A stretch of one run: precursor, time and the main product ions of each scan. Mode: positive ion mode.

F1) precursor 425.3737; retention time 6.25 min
150.139:238 160.121:206 175.156:247 179.990:240 199.159:211 203.183:306 207.170:304 213.163:228 229.006:242 244.232:272 255.174:235 255.214:289 295.197:213 339.268:211 343.160:605 344.158:252 349.288:215 350.150:201 361.170:999 362.172:404 363.177:294 379.188:504 381.183:255 384.182:328 405.309:250 407.337:497 408.364:235 425.378:641

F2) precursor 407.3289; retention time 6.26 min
102.086:115 130.053:185 133.095:131 141.012:182 163.144:182 177.112:632 191.128:293 203.141:104 217.205:153 221.137:187 227.197:999 240.118:201 255.177:151 255.241:121 265.188:360 271.202:115 273.241:119 283.206:195 303.162:106 325.850:140 349.152:115 387.216:187 393.313:110 397.241:151 399.115:125 405.197:129 405.255:770 407.333:310

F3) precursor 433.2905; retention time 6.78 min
89.063:67 131.072:65 133.086:320 177.116:87 181.118:48 182.057:64 194.135:44 199.134:58 219.123:58 221.135:59 228.125:63 232.139:53 243.147:68 257.101:35 263.154:35 281.051:35 282.286:96 345.156:68 371.325:69 395.199:57 413.275:50 416.260:38 430.323:51 431.280:358 431.779:75 433.294:999

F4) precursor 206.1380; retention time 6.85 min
102.059:165 103.078:98 109.104:160 124.074:91 170.117:144 186.114:83 188.128:163 206.141:999

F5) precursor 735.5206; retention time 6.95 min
115.111:12 133.083:9 161.128:8 184.068:8 210.118:10 226.219:12 228.122:12 243.118:11 282.257:13 291.233:8 323.235:14 378.179:8 383.210:10 384.337:13 392.289:9 399.164:12 405.223:10 408.316:9 433.195:9 507.293:12 645.450:12 718.878:10 731.521:10 732.944:9 733.371:10 733.906:14 733.936:11 735.521:999

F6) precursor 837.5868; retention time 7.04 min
96.924:6 117.093:11 131.107:8 193.049:10 251.176:11 322.117:8 371.253:7 377.167:10 427.214:6 465.334:7 477.348:7 500.286:6 511.373:7 512.309:8 515.261:9 524.846:11 555.217:6 558.377:10 574.039:9 609.381:7 629.169:9 634.388:7 654.404:7 678.147:8 823.038:7 834.634:18 835.468:10 837.588:999

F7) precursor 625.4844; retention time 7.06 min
89.062:590 115.109:394 127.155:406 131.100:323 144.077:342 145.052:338 145.134:383 161.122:398 185.165:424 185.188:488 206.156:308 221.135:417 229.216:785 259.225:338 287.269:762 310.309:304 315.192:323 323.652:406 325.188:402 331.274:319 369.240:394 467.297:312 543.326:364 588.042:353 622.035:999 623.023:815 623.405:559 625.493:909

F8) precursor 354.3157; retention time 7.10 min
99.066:106 111.060:41 113.079:200 131.089:81 139.131:77 147.086:89 155.142:82 179.184:123 226.095:54 228.151:93 236.206:51 263.236:126 294.193:81 313.301:77 313.320:85 331.302:999 331.353:52 331.378:64 331.832:36 332.309:272 332.380:46 335.094:82 336.313:76 354.318:702

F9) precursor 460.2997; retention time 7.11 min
87.049:195 121.101:157 127.113:150 137.098:252 141.162:214 161.102:185 173.136:164 192.184:255 194.045:193 225.064:171 226.148:171 233.217:264 235.165:190 297.091:331 299.051:157 351.196:166 351.702:392 352.204:155 373.954:174 398.352:143 421.347:157 422.342:145 439.356:235 456.698:147 457.351:233 458.294:321 458.361:599 460.302:999

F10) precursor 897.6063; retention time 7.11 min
218.079:38 228.109:54 268.035:49 362.017:35 424.254:45 451.132:45 489.299:30 548.351:35 560.249:32 560.301:53 595.289:31 601.391:38 675.368:29 682.622:34 690.979:33 744.017:37 744.384:58 765.545:35 769.234:30 814.967:35 838.601:36 859.350:33 893.453:30 893.495:33 894.676:72 895.485:43 895.598:104 897.612:999

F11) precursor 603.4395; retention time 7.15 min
133.084:25 147.102:15 197.142:19 204.071:22 248.169:18 249.170:16 254.116:17 277.094:14 293.194:18 307.176:19 310.197:17 328.216:17 419.332:14 420.730:15 441.083:14 450.238:25 451.239:24 459.275:15 481.290:15 483.354:48 484.805:20 485.370:20 525.354:17 550.262:16 569.328:17 601.430:28 601.518:23 603.441:999

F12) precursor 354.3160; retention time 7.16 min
97.045:140 99.066:170 113.079:227 115.058:163 121.065:107 137.137:91 147.117:118 152.084:140 209.166:112 227.210:95 228.122:109 241.160:138 245.231:91 249.085:77 280.260:31 281.084:94 295.278:387 297.274:109 313.288:331 314.295:118 331.299:999 332.021:74 332.306:264 333.293:181 338.357:95 352.356:101

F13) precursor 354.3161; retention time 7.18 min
77.012:111 111.062:136 113.078:86 129.072:86 131.068:115 131.090:112 141.121:133 147.086:99 153.165:98 171.122:100 201.167:95 218.116:140 228.121:313 232.213:80 258.107:117 295.275:98 300.030:72 308.128:77 308.195:87 313.290:117 314.040:84 314.297:89 318.239:84 331.300:899 332.300:220 349.309:74 352.251:89 354.318:999

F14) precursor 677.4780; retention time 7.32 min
107.051:47 135.116:32 145.106:46 177.164:42 228.089:34 228.118:129 229.213:28 345.181:35 357.225:48 358.234:43 371.241:38 374.738:29 377.206:34 390.244:37 401.196:28 473.065:31 577.541:33 589.414:29 612.140:42 613.408:49 647.441:34 649.399:38 650.423:51 665.449:28 665.880:36 674.503:77 675.464:111 677.475:999

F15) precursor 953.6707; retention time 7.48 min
282.046:19 322.846:13 456.153:13 491.292:16 511.751:14 540.323:17 563.364:18 573.392:16 574.887:27 576.546:23 609.192:16 618.299:15 627.424:20 646.040:17 671.907:19 745.558:13 767.490:16 779.552:13 828.323:27 881.314:23 897.368:14 919.854:21 948.751:13 949.706:27 951.379:15 951.536:17 951.616:39 953.674:999

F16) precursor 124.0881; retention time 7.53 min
122.967:122 124.046:138 124.087:999

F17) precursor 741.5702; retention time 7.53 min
113.058:233 147.102:221 159.107:194 173.151:201 177.107:265 185.201:508 203.167:223 207.160:258 229.212:520 243.229:516 273.235:400 283.257:999 284.272:245 286.081:253 287.264:317 305.273:218 340.229:277 447.357:314 465.234:243 539.327:209 630.410:250 642.931:277 738.480:871 738.916:228 738.974:810 739.490:579 739.968:395 741.568:408

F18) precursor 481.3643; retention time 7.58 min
102.075:160 107.069:132 117.092:297 179.182:180 219.165:152 228.172:236 246.057:185 250.112:137 276.175:183 302.159:150 304.230:157 345.182:162 354.168:172 381.334:172 402.168:175 422.220:423 425.289:145 439.206:142 441.386:170 445.247:162 445.269:231 448.863:165 455.184:180 458.218:190 460.182:145 478.352:185 479.347:157 481.361:999

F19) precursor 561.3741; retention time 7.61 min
101.059:74 125.144:99 149.118:76 161.121:115 175.131:81 205.146:96 206.146:80 209.160:157 215.129:86 226.223:99 228.117:74 229.209:73 283.283:128 286.709:80 327.124:74 331.079:71 333.967:79 356.196:85 369.249:95 407.207:78 451.368:95 474.313:78 525.352:89 529.371:125 541.613:90 558.863:93 559.421:725 561.378:999

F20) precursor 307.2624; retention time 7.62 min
95.080:999 137.136:773 149.135:795 151.157:870 165.135:902 187.163:687 266.772:483 271.238:956 291.240:762 305.160:634 305.254:827

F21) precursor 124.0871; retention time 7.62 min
123.093:229 124.039:106 124.088:999 124.313:24

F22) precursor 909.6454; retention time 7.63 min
175.133:19 183.119:22 254.823:20 304.268:19 355.072:30 380.165:36 449.303:19 483.384:21 493.293:31 508.325:19 557.400:26 573.310:36 575.397:36 599.398:35 630.336:25 659.221:26 703.427:26 784.962:19 825.517:21 857.962:40 888.900:25 905.670:29 905.742:21 906.611:21 907.574:36 907.635:26 907.951:36 909.651:999

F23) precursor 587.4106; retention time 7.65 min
101.074:106 103.078:210 115.116:119 118.083:103 125.135:126 133.084:167 149.135:148 159.115:130 161.117:116 177.116:141 215.204:107 227.088:114 242.855:140 285.187:100 314.316:132 335.251:111 442.975:99 447.282:108 459.252:110 472.308:126 525.411:121 550.388:125 562.508:99 584.385:585 584.892:999 585.386:498 585.879:195 587.412:844

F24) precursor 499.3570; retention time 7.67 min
99.119:34 133.084:66 161.121:50 239.116:58 244.061:23 252.910:76 266.000:37 274.163:64 304.925:45 315.289:62 340.992:47 370.276:44 373.215:46 382.688:45 383.263:24 430.359:64 438.236:58 460.264:33 475.385:56 476.395:27 481.419:23 495.559:35 496.362:24 496.588:54 497.296:55 497.345:67 497.379:50 499.361:999

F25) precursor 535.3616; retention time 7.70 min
80.950:78 101.066:87 127.144:95 129.131:65 133.084:62 173.116:78 202.096:90 208.030:63 223.058:168 224.062:82 228.127:171 232.127:72 267.188:72 283.041:78 286.214:70 297.090:68 321.983:72 355.068:182 360.175:75 364.172:70 367.034:69 371.099:153 417.256:66 459.332:75 520.290:72 533.343:202 533.452:62 535.358:999

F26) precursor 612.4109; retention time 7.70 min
101.063:73 115.056:73 125.136:68 134.089:53 165.163:135 187.128:78 222.876:43 229.215:47 259.239:43 261.260:125 261.307:64 262.263:93 265.161:46 271.150:55 273.198:61 292.184:47 307.271:55 380.257:60 406.329:43 418.248:62 451.305:49 519.280:47 583.031:46 593.362:70 603.411:72 610.054:83 610.445:108 612.414:999

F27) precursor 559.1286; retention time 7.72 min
89.059:53 117.093:48 177.114:52 193.051:52 209.019:62 220.160:50 223.065:66 224.088:65 225.056:72 228.122:45 243.240:66 259.244:43 274.756:56 285.055:47 293.136:58 297.086:51 339.993:60 347.216:41 358.206:45 361.170:46 373.106:137 431.265:49 447.220:48 456.126:57 457.303:55 516.128:43 550.370:57 559.133:999

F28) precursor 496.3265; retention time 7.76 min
101.060:77 103.076:80 121.013:66 133.086:56 143.105:58 147.109:53 175.075:47 191.131:101 247.204:48 298.347:56 346.271:61 347.017:53 357.341:49 381.279:45 397.264:43 411.286:57 421.234:82 433.311:70 435.312:44 441.313:75 441.376:41 450.904:62 457.325:63 461.371:54 471.311:40 476.406:55 494.329:59 494.566:999

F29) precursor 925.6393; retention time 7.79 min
228.890:34 229.124:32 229.934:42 247.910:35 309.182:34 341.931:62 363.194:30 386.706:32 433.932:60 517.024:40 565.973:41 566.953:47 571.342:36 574.392:45 661.838:44 677.984:84 678.951:48 780.513:31 789.987:164 865.612:40 885.313:34 921.653:35 922.010:913 922.094:53 923.007:325 923.662:415 924.011:52 925.638:999

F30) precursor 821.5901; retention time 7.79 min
143.104:82 247.155:35 269.034:32 301.815:34 337.101:34 365.237:38 469.122:35 483.298:39 492.229:32 517.381:50 550.076:49 590.880:53 599.082:50 606.390:32 617.417:37 620.363:37 666.456:30 705.387:31 738.577:32 759.540:79 802.980:34 816.944:41 817.552:93 818.542:50 818.586:31 819.520:53 819.572:106 821.591:999

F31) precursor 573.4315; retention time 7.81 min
125.059:62 127.071:75 186.197:54 198.098:53 226.212:63 245.144:58 265.183:51 276.025:44 303.173:41 335.213:68 338.336:48 375.188:44 375.233:41 381.956:37 412.722:46 445.299:55 445.337:48 477.371:46 512.410:62 527.997:46 529.387:46 544.376:39 556.446:56 557.405:45 569.882:61 570.385:41 571.329:44 573.434:999

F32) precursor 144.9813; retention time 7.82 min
121.969:504 122.008:136 131.964:428 144.979:999

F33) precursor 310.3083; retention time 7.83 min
81.074:999 88.077:769 97.065:562 109.102:636 149.132:518 205.213:459 226.247:414 230.131:355 232.006:392 254.242:481 268.781:385 271.264:518 276.270:318 293.213:363 293.269:844 294.284:474

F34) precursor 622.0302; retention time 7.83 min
117.090:160 133.096:125 134.090:82 159.140:104 171.170:134 205.149:78 229.960:87 243.172:109 265.945:83 289.943:158 299.187:91 311.942:98 349.988:90 353.961:81 359.346:90 435.971:86 439.963:108 477.996:90 490.380:78 539.987:87 558.018:235 593.339:80 618.923:99 619.403:149 619.929:141 620.386:134 620.439:78 622.030:999

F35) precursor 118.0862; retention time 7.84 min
117.067:174 117.106:143 118.086:999

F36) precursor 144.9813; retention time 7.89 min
117.965:135 121.968:118 128.965:154 131.962:999 140.996:78 144.984:851

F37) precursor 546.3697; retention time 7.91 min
81.031:78 88.087:67 147.103:69 180.105:131 191.131:79 197.975:88 205.147:90 229.122:79 235.154:94 245.139:102 284.812:82 298.326:84 298.352:63 305.127:80 337.231:79 345.321:79 361.921:62 365.183:65 389.770:110 447.789:67 475.996:108 487.291:70 503.334:76 541.221:67 543.336:128 543.392:124 544.397:94 546.375:999

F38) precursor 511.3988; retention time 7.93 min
89.065:91 117.093:80 127.150:184 145.125:64 166.159:61 173.133:65 174.907:87 193.121:127 195.099:112 211.092:97 216.206:94 228.126:64 235.972:62 249.256:64 259.209:55 261.221:999 262.223:240 278.924:66 309.198:99 311.205:56 319.266:298 320.279:73 335.230:59 381.288:74 431.262:76 447.227:74 477.401:79 511.398:306

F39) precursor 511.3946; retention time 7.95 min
89.052:135 117.089:182 127.146:270 155.200:155 163.110:103 172.181:123 175.112:124 177.125:166 189.155:154 191.144:127 193.125:249 202.121:137 205.138:145 221.154:115 224.124:109 251.176:224 261.221:999 262.227:277 265.154:117 269.211:145 319.234:113 319.263:492 320.277:101 374.932:126 452.342:190 456.319:132 472.225:168 509.335:126

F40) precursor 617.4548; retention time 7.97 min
89.061:23 101.100:17 104.079:20 148.072:19 158.968:14 177.109:21 189.088:25 223.088:22 226.218:15 233.183:15 254.162:19 280.827:13 310.249:15 350.278:20 365.759:19 450.268:15 468.343:15 507.305:17 524.733:15 548.153:16 576.180:16 599.516:18 613.507:14 614.436:23 614.562:15 614.894:26 615.442:16 617.457:999

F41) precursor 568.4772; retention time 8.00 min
107.962:355 113.041:406 118.092:364 164.920:266 175.099:416 177.117:887 191.124:257 203.159:341 219.173:289 222.886:355 229.224:331 249.171:364 258.277:574 264.129:373 265.175:345 288.176:303 297.120:289 331.950:252 349.191:229 359.181:359 443.882:233 445.396:224 507.424:252 551.456:476 564.659:257 565.649:747 566.442:201 568.473:999

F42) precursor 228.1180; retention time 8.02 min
95.086:115 137.975:69 166.207:88 182.961:183 226.209:118 228.122:999

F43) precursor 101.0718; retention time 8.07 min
100.075:200 100.094:162 100.113:402 101.072:999

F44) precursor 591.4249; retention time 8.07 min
89.063:60 99.080:40 168.900:33 176.151:47 198.239:43 213.110:62 228.132:48 249.168:45 279.006:49 330.201:39 337.223:32 357.203:31 371.239:56 384.332:41 415.262:46 437.266:43 482.260:60 504.806:42 524.171:32 529.603:49 549.340:55 559.373:43 588.428:32 588.487:30 589.345:43 589.418:56 589.466:109 591.423:999

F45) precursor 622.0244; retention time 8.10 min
89.062:367 117.089:351 165.117:306 190.896:270 206.969:294 207.139:298 227.932:729 245.928:270 267.938:298 275.185:548 299.839:290 309.953:342 315.180:359 316.180:274 331.964:266 367.264:375 374.963:306 389.342:282 415.973:270 450.988:355 502.190:322 540.029:524 604.469:274 615.441:355 618.906:322 619.422:999 619.925:411 620.433:391

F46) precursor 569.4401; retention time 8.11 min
113.070:231 117.087:196 133.089:377 167.103:281 191.150:369 193.117:246 228.128:269 251.166:250 261.222:999 264.230:304 267.232:223 315.789:215 319.251:899 320.267:373 321.145:273 321.271:200 328.339:292 359.203:334 363.985:211 380.278:319 424.311:181 429.205:261 429.321:196 485.142:265 505.309:169 554.140:250 567.375:307 569.443:980

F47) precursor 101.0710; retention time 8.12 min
101.070:999

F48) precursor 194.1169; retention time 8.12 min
135.044:131 177.136:164 194.118:999

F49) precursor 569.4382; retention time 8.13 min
125.130:90 127.148:182 135.079:185 163.113:85 191.129:91 233.171:193 251.162:62 261.222:999 262.226:230 307.219:99 309.199:82 315.174:73 319.266:570 320.272:213 322.989:94 377.300:133 378.260:105 395.121:82 397.843:69 399.076:69 423.747:90 454.365:103 469.368:78 505.886:85 523.408:129 532.985:95 567.876:96 569.438:567

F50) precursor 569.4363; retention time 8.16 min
87.044:43 99.082:46 117.093:120 124.035:42 127.151:171 146.124:47 149.106:50 163.113:50 175.113:56 193.122:207 194.124:58 205.144:42 233.167:55 249.882:42 259.208:46 261.221:999 262.227:318 262.277:48 301.249:42 309.211:69 319.264:535 320.267:145 377.312:171 435.501:61 566.420:44 566.725:100 567.635:65 569.439:444

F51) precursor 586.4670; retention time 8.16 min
81.033:146 99.083:141 183.130:132 193.121:192 204.093:86 237.174:131 243.238:122 251.168:61 256.816:96 261.220:999 262.219:56 289.896:68 301.254:96 319.257:228 320.260:94 321.016:84 321.271:84 331.262:141 384.756:89 390.213:63 432.005:33 441.317:142 445.011:83 483.359:124 544.820:51 569.438:225 570.451:81 586.469:599

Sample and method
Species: Homo sapiens
Instrument: maXis
Preparation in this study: Skin swab extracts analysed by LC-MS/MS on a maXis qTOF instrument.
This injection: material: skin swab extract
Project: skin swabs
Keywords: skin swabs, lesions
Repository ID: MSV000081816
